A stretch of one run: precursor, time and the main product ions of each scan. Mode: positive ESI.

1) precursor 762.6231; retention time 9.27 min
+++ (>50%): 465.3960,491.4118,573.4897,680.6223. ++ (15-50%): 184.0733,463.3808,489.3968,547.4769,575.5054,601.5208. + (<15%): 517.4308,519.4423,545.4592,577.5226,629.5572,702.6116,745.6391.

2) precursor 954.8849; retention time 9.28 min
+++ (>50%): 564.6102. ++ (15-50%): 896.6990. + (<15%): 184.0746,279.1607,641.6371,676.6816,847.5517,894.6835,894.7170,954.8877.

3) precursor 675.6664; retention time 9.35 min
+++ (>50%): 640.6300. ++ (15-50%): 360.3524. + (<15%): 675.6682.

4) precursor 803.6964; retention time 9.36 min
+++ (>50%): 413.2675,803.6915. + (<15%): 413.4607,641.6307,662.6252,688.6297,743.5910.

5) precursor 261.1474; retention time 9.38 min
+++ (>50%): 98.9756,99.9785,140.0013,158.9980,261.1486. ++ (15-50%): 141.0111,159.0256,201.0637.

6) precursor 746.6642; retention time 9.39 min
+++ (>50%): 605.5549,746.6718. ++ (15-50%): 184.0711,425.3946,729.6403. + (<15%): 133.0986,203.1766,269.2271,287.2331,361.2711,604.5526,631.5598,631.5772,686.4697,688.7014,711.6295,728.6829,744.2822.

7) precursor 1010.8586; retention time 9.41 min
+++ (>50%): 992.8583. + (<15%): 264.2706,311.2575,313.2741,549.4946,574.5565,592.5710.

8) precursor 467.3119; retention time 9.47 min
+++ (>50%): 197.0790. ++ (15-50%): 245.1227,435.2912,449.2986,449.3182. + (<15%): 95.0946,107.0874,121.0639,169.0877,193.0865,209.0784,231.0931,247.1333,263.1413,313.1944,324.9644,421.3157.

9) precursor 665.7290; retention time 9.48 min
+++ (>50%): 578.6235,665.7278. + (<15%): 88.1124,440.2069,480.5597,496.2585,497.2686,497.2975,552.3265,553.3433,607.6454,608.4035,609.3867,609.4079,629.6044,647.6364.

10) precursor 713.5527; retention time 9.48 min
+++ (>50%): 713.5549. + (<15%): 189.1644,197.0795,237.1151,340.3029,341.2947,411.3426,412.3606,412.4010,413.3838,439.3628,439.3800,440.3800,467.3990,467.4106,468.4235,481.5548,495.4372,496.4268,496.4517,503.4645,523.4753,524.4646,524.4877,549.3615,551.5034,552.5051,552.5281,579.5408,580.5140,580.5527,603.4298,677.6406,678.6179,678.6337,678.6605.

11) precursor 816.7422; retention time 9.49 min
+++ (>50%): 184.0731,426.4672. + (<15%): 185.0777,425.4026,480.5476,516.4249,517.4103,518.4269,519.4329,520.4438,545.4506,547.4824,574.4888,575.5045,576.5244,600.5230,601.5170,631.5594,675.6616,798.6839,798.7167,799.6461,799.6770.

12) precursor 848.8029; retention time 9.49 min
+++ (>50%): 663.6222. ++ (15-50%): 480.5535,662.6241. + (<15%): 184.0755,340.2891,549.4993,551.5327,575.5081,577.5015,577.5519,592.5063,661.6260,662.6625,689.6329,723.3296,760.6083,761.5626,761.5930,790.6419,831.7321.

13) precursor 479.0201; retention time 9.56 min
+++ (>50%): 88.1127. + (<15%): 89.1165,428.3330.

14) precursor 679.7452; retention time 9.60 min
+++ (>50%): 592.6409. ++ (15-50%): 679.7455. + (<15%): 88.1128.

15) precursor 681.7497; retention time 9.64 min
+++ (>50%): 594.6464,664.4594,681.7540. ++ (15-50%): 552.3358,593.6458,608.3985. + (<15%): 88.1129,89.1161,440.2079,495.2672,496.2709,551.3350,592.6412.

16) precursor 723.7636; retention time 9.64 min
+++ (>50%): 132.1380,663.4550,723.7701. ++ (15-50%): 425.4007,551.3382,607.4034,689.6469,706.4940. + (<15%): 339.2906,495.2549,593.6528,607.3796,608.4016,608.5568,608.5989,636.6854,664.4841,688.6346.

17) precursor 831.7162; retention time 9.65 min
+++ (>50%): 831.7190. + (<15%): 59.0629,184.0709,339.2861,339.2979,394.4016,395.4107,440.4847,441.4804,441.5087,480.5649,651.6512,669.6650,690.6500,690.6730,716.6708,730.6481,730.7474,744.7789,746.6328,749.6537,771.6024,813.6996,814.6531,814.6896.

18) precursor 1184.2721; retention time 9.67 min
+++ (>50%): 592.6410,1184.2764.

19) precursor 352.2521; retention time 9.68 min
+++ (>50%): 74.0978,352.2505. + (<15%): 149.0190,279.0936.

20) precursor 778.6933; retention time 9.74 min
+++ (>50%): 778.6856. ++ (15-50%): 743.6250. + (<15%): 116.1414,193.0173,221.0468,237.0407,461.2912,473.3335,479.4097,481.4251,491.4141,505.4212,507.4429,519.4467,521.4551,522.5222,523.4780,533.4510,535.4657,535.4843,547.4923,549.4846,561.4855,563.5000,575.5067,577.5318,589.5301,591.5189,605.5457,637.5484,691.6760,713.5912,720.6924,725.6116,731.5777,761.6321.

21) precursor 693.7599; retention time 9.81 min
+++ (>50%): 578.5258,606.6568,693.7546. ++ (15-50%): 414.2710. + (<15%): 88.1125,284.2943,301.1444,302.1482,303.1444,340.3609,413.2634,415.2706,579.5521,592.6208,592.6404,661.7103,675.6583,676.4995,676.7234.

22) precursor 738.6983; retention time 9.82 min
+++ (>50%): 439.4168,703.6662,738.6996. ++ (15-50%): 339.2920. + (<15%): 721.4726,721.6655.

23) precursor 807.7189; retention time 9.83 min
+++ (>50%): 184.0733,547.4733. ++ (15-50%): 59.0637,521.4419,536.4863,553.4789,578.5175,624.4914,720.7296,749.7886,797.6947. + (<15%): 430.0085,527.4573,577.5143,624.5909,772.6472,797.6399,805.1618.

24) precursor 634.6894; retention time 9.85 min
+++ (>50%): 634.6837. + (<15%): 133.0812,177.1069,252.2696,264.2667,282.2840,291.2266,340.3549,355.4140,356.3788,356.4140,599.6057,604.6003,616.5879,616.6117,617.4295,617.6207,632.4153.

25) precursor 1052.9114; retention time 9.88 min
+++ (>50%): 1034.8983,1052.9141. + (<15%): 616.6039,634.6207,651.6467,652.6522,1048.9116.

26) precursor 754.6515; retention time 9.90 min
+++ (>50%): 409.3832,481.4243,509.4525,719.6880. ++ (15-50%): 454.4403,455.4290,495.4405,523.4797,537.4891,574.5641. + (<15%): 133.1001,135.1136,149.1349,161.1318,177.1661,191.1778,203.1771,217.1912,257.2270,264.2740,271.2527,327.3042,339.2825,340.2861,340.3043,341.2935,362.2766,453.4245,453.4382,455.4429,455.4565,467.4102,523.4600,551.5032,592.5703,737.6133.

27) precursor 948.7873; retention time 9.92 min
+++ (>50%): 948.7888. + (<15%): 265.2571,339.2997,380.2916,381.2988,449.3765,463.3687,465.3896,491.3802,493.3899,503.4035,504.4211,505.4268,507.3710,509.3832,533.4236,601.5170,601.5515,602.5419,603.5360,649.5200,679.5837,748.6642,761.6489,763.6661,767.6291,773.6475,785.6718,790.6682,791.6465,792.6733,802.7029,803.7022,848.7236,866.6685,888.6999.

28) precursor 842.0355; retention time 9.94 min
+++ (>50%): 184.0726,823.7307. ++ (15-50%): 422.4206,508.5744,508.5878,574.4771,575.4834.

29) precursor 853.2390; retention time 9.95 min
+++ (>50%): 548.7731,853.2432. ++ (15-50%): 549.7833,599.4982,612.8940,835.7306. + (<15%): 247.2420,550.7869,571.4785,573.4879,575.5009,576.4917,599.5306,611.8757,612.8734,613.8730,613.9136,617.5168,624.4839,769.6641.

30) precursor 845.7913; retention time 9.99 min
+++ (>50%): 548.4777,550.4923,572.4781,573.4907,574.4935,828.7197. ++ (15-50%): 545.4579,546.4596,547.4733,549.4902,571.4730,575.5042,576.5094,599.5011,600.5075,602.5231. + (<15%): 184.0729,261.2215,262.2253,313.2742,578.5230,601.5186,603.5382,604.5380,810.7049,843.0435.

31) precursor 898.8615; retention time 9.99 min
+++ (>50%): 508.5843,600.5101,601.5137,881.7567. ++ (15-50%): 599.5039. + (<15%): 597.4858,598.4933,602.5238,603.5284,863.7462,895.9132.

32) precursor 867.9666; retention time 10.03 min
+++ (>50%): 563.7982,564.8044,565.8091,611.8774. ++ (15-50%): 523.4714,563.8148,580.5372,611.9044,613.9152,864.9529. + (<15%): 88.1129,469.5255,562.7870,563.7692,563.8301,578.5311,579.5228,595.4615,596.8607,606.5602,612.8632,612.8784,613.8919,780.5931,799.7384,801.6755,808.5591,808.5809,808.6082,809.5697,837.7298.

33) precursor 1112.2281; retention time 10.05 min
+++ (>50%): 508.5811,1076.9587. ++ (15-50%): 1076.9152,1094.9292,1094.9636,1112.2205. + (<15%): 264.2635,427.3076,534.5896,632.6208,648.6144,650.6326,666.6375,668.6555,668.6750,668.6997,1035.9323,1084.8560,1084.9435,1094.8882,1095.0190,1095.9828.

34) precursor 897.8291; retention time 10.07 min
+++ (>50%): 598.4919,599.5043,600.5065,602.5230,880.7490. ++ (15-50%): 597.4885,601.5199. + (<15%): 261.2210,263.2365,337.2737,574.4910,576.5073,624.5049,626.5226,862.7377,894.9090.

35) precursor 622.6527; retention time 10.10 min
+++ (>50%): 622.6537. ++ (15-50%): 576.6451,604.6421. + (<15%): 282.3153,338.3800,356.3885.

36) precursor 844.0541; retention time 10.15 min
+++ (>50%): 184.0728,659.5891. ++ (15-50%): 545.4641,549.4960,575.4880,827.7346. + (<15%): 339.2906,547.4664,599.5274,603.5257,825.8109.

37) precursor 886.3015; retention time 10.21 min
+++ (>50%): 886.2901. ++ (15-50%): 581.8346,613.8929. + (<15%): 580.8260,582.8477,588.5096.

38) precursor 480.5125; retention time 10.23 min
+++ (>50%): 356.3898. ++ (15-50%): 88.1128. + (<15%): 89.1170,167.9913,338.3810,339.2963,340.3953,462.2550.

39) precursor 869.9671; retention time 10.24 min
+++ (>50%): 184.0738,575.5092,587.4915,599.5140,852.7002. ++ (15-50%): 549.4874,598.5040,684.5894,810.5811,851.7813.

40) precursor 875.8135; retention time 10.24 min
+++ (>50%): 575.4965,576.5041,577.5110,578.5164,601.5118,602.5170,690.6478,858.7559. ++ (15-50%): 574.4904,579.5235,580.5279,600.5058,603.5243,604.5298. + (<15%): 263.2360,264.2397,573.4840,599.5047,689.6416,840.7438,857.7643.

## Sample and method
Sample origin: Mus musculus
Strain: C57BL/6
Material: dorsal root ganglia
Time: 16 weeks of age
Treatment: high-fat diet plus streptozotocin
Dataset: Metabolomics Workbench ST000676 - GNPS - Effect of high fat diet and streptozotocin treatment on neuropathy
